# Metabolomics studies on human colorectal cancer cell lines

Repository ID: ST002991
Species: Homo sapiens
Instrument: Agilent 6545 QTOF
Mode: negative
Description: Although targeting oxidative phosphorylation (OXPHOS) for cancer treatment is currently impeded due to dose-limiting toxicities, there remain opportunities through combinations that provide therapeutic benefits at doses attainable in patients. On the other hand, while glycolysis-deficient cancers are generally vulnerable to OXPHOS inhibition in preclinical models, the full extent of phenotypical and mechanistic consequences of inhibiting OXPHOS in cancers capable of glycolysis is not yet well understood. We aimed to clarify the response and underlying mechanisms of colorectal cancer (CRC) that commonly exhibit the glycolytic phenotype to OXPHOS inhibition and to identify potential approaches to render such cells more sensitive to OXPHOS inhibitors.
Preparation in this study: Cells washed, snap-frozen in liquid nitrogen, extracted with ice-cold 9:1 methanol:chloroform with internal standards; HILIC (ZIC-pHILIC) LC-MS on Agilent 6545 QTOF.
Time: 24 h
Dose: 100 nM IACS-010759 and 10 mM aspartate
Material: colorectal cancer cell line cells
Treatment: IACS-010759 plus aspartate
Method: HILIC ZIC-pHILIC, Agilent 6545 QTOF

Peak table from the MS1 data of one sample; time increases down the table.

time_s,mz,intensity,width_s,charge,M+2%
174,562.900,3.1e3,6,-,-
174,126.919,2.2e3,61,-,-
174,87.018,3.7e3,51,-,-
175,87.007,7.6e3,53,-,-
176,175.020,3.0e3,45,-,-
176,131.028,5.9e3,49,-,-
177,469.944,2.5e3,70,-,-
178,164.984,6.5e3,52,-,-
178,250.976,3.0e3,57,-,-
178,353.079,2.9e3,42,-,-
180,163.988,3.5e3,56,-,-
180,344.063,2.1e3,8,-,-
181,126.905,4.2e3,64,-,-
181,603.987,2.6e3,26,-,-
182,208.023,2.6e3,14,-,-
182,235.025,2.1e3,18,-,-
183,141.924,2.5e3,66,-,-
183,115.921,2.2e3,61,-,-
183,191.017,1.9e3,14,-,-
184,326.031,5.1e3,11,-,-
184,419.079,2.6e3,21,-,-
184,810.526,6.8e3,24,-,-
184,444.997,3.6e3,8,-,-
184,804.514,2.8e3,5,-,-
184,295.002,2.2e3,35,-,-
184,870.548,2.2e3,3,-,-
184,977.560,2.1e3,7,-,-
184,870.615,2.0e3,3,-,-
184,111.013,1.9e3,5,-,-
185,902.602,4.2e3,10,1,-
185,247.461,3.8e3,5,-,-
185,907.532,2.8e3,14,1,-
185,188.035,2.2e3,11,-,-
186,594.989,2.7e3,6,-,-
186,644.988,2.3e3,6,-,-
186,239.157,4.4e3,24,-,-
186,792.489,3.9e3,4,-,-
186,739.465,2.8e3,7,-,-
186,806.506,2.5e3,5,-,-
186,914.610,2.0e3,11,-,-
